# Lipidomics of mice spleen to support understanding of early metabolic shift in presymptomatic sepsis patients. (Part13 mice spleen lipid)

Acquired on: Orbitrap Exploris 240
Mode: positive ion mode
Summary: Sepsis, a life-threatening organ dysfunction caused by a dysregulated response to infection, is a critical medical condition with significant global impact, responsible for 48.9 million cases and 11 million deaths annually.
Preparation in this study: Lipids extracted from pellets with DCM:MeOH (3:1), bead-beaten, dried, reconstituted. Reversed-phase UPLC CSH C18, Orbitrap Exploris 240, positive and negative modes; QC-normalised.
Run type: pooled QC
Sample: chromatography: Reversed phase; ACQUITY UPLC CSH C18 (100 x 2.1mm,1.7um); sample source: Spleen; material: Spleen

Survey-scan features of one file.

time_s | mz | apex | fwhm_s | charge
303 | 656.190 | 1.9e6 | 5 | 1
303 | 596.223 | 1.8e6 | 12 | -
303 | 896.167 | 1.0e6 | 11 | 1
303 | 878.249 | 5.7e5 | 12 | 1
303 | 818.243 | 3.4e6 | 5 | 1
304 | 864.232 | 2.4e6 | 12 | 1
304 | 940.228 | 1.5e6 | 4 | 1
304 | 804.554 | 1.2e6 | 9 | -
304 | 1000.195 | 1.1e6 | 8 | -
304 | 598.221 | 7.3e5 | 11 | 1
305 | 912.197 | 2.8e6 | 6 | 1
305 | 850.178 | 1.1e6 | 5 | -
305 | 969.260 | 8.8e5 | 5 | 1
305 | 857.129 | 6.5e5 | 7 | 1
305 | 852.177 | 6.0e5 | 5 | 1
305 | 727.143 | 5.5e5 | 29 | -
306 | 972.164 | 5.3e6 | 8 | 1
306 | 566.212 | 4.2e6 | 5 | 1
306 | 878.204 | 1.1e6 | 5 | 1
306 | 968.259 | 8.4e5 | 6 | -
306 | 819.171 | 6.3e5 | 5 | 1
307 | 822.146 | 4.2e6 | 5 | 1
307 | 1001.196 | 8.7e5 | 7 | 1
307 | 851.177 | 6.8e5 | 5 | -
307 | 1028.227 | 1.5e6 | 7 | 1
307 | 840.575 | 1.3e6 | 6 | 1
307 | 700.253 | 1.3e6 | 5 | 1
307 | 429.373 | 1.1e6 | 4 | 1
307 | 852.230 | 1.0e6 | 10 | 1
308 | 672.220 | 1.2e6 | 4 | 1
308 | 728.283 | 7.1e5 | 5 | 1
308 | 655.194 | 7.0e5 | 5 | -
308 | 595.137 | 3.7e6 | 5 | 1
308 | 814.559 | 1.7e6 | 5 | 1
309 | 577.217 | 6.1e5 | 6 | -
310 | 535.170 | 5.9e6 | 6 | 1
310 | 552.197 | 3.3e6 | 6 | 1
310 | 517.159 | 9.9e5 | 5 | 1
310 | 910.275 | 5.4e5 | 8 | 1
310 | 778.538 | 8.1e5 | 6 | 1
310 | 854.210 | 7.6e5 | 5 | 1
310 | 983.313 | 7.6e5 | 5 | 1
310 | 672.454 | 6.6e5 | 12 | 1
311 | 982.313 | 7.6e5 | 5 | -
312 | 926.249 | 6.4e6 | 6 | 1
312 | 954.281 | 5.7e5 | 5 | 1
312 | 678.507 | 5.3e5 | 8 | 1
314 | 707.112 | 1.0e6 | 4 | 1
314 | 715.216 | 7.9e5 | 5 | 1
315 | 714.214 | 1.1e6 | 5 | -
315 | 728.230 | 6.3e5 | 5 | 1
316 | 738.304 | 2.1e6 | 5 | -
316 | 739.306 | 1.6e6 | 4 | 1
316 | 780.553 | 1.5e6 | 6 | 1
317 | 746.154 | 3.6e6 | 5 | -
317 | 668.177 | 7.1e5 | 6 | -
317 | 764.251 | 6.0e5 | 5 | -
317 | 809.224 | 6.0e5 | 7 | 1
318 | 818.242 | 7.5e6 | 6 | 1
318 | 747.153 | 3.2e6 | 5 | 1
318 | 788.196 | 2.9e6 | 4 | 1
318 | 763.110 | 1.2e6 | 5 | -
318 | 829.106 | 7.2e5 | 6 | 1
318 | 823.147 | 6.1e5 | 6 | 1
318 | 745.154 | 4.4e6 | 5 | -
318 | 701.559 | 2.5e6 | 6 | 1
318 | 674.166 | 1.6e6 | 7 | 1
318 | 764.106 | 1.2e6 | 5 | -
318 | 667.177 | 9.7e5 | 7 | -
318 | 822.146 | 7.1e5 | 6 | -
318 | 763.544 | 5.6e5 | 7 | -
319 | 673.167 | 2.2e6 | 7 | -
319 | 462.147 | 1.9e6 | 7 | 1
319 | 790.559 | 2.2e6 | 6 | 1
320 | 612.200 | 7.2e6 | 7 | 1
320 | 773.532 | 8.2e5 | 7 | 1
321 | 805.559 | 1.1e6 | 12 | 1
321 | 730.245 | 9.4e5 | 21 | -
321 | 732.243 | 5.3e5 | 7 | 1
321 | 808.512 | 1.9e6 | 7 | 1
322 | 911.274 | 5.7e5 | 9 | -
322 | 723.144 | 5.4e5 | 5 | -
323 | 804.553 | 1.8e6 | 12 | -
323 | 856.208 | 6.6e5 | 4 | -
323 | 854.209 | 5.5e5 | 5 | -
323 | 426.431 | 5.4e5 | 3 | -
323 | 927.250 | 2.8e6 | 7 | -
324 | 704.524 | 1.4e6 | 15 | -
324 | 929.250 | 1.3e6 | 8 | 1
324 | 957.244 | 1.2e6 | 5 | -
324 | 910.270 | 1.1e6 | 6 | -
324 | 655.220 | 9.4e5 | 6 | 1
324 | 758.277 | 6.7e5 | 10 | -
325 | 671.182 | 3.8e6 | 6 | -
325 | 726.305 | 3.3e6 | 6 | 1
325 | 203.086 | 2.7e6 | 5 | -
325 | 684.255 | 2.2e6 | 5 | 1
325 | 935.128 | 1.5e6 | 5 | 1
325 | 429.089 | 1.1e6 | 6 | -
325 | 671.360 | 8.7e5 | 6 | -
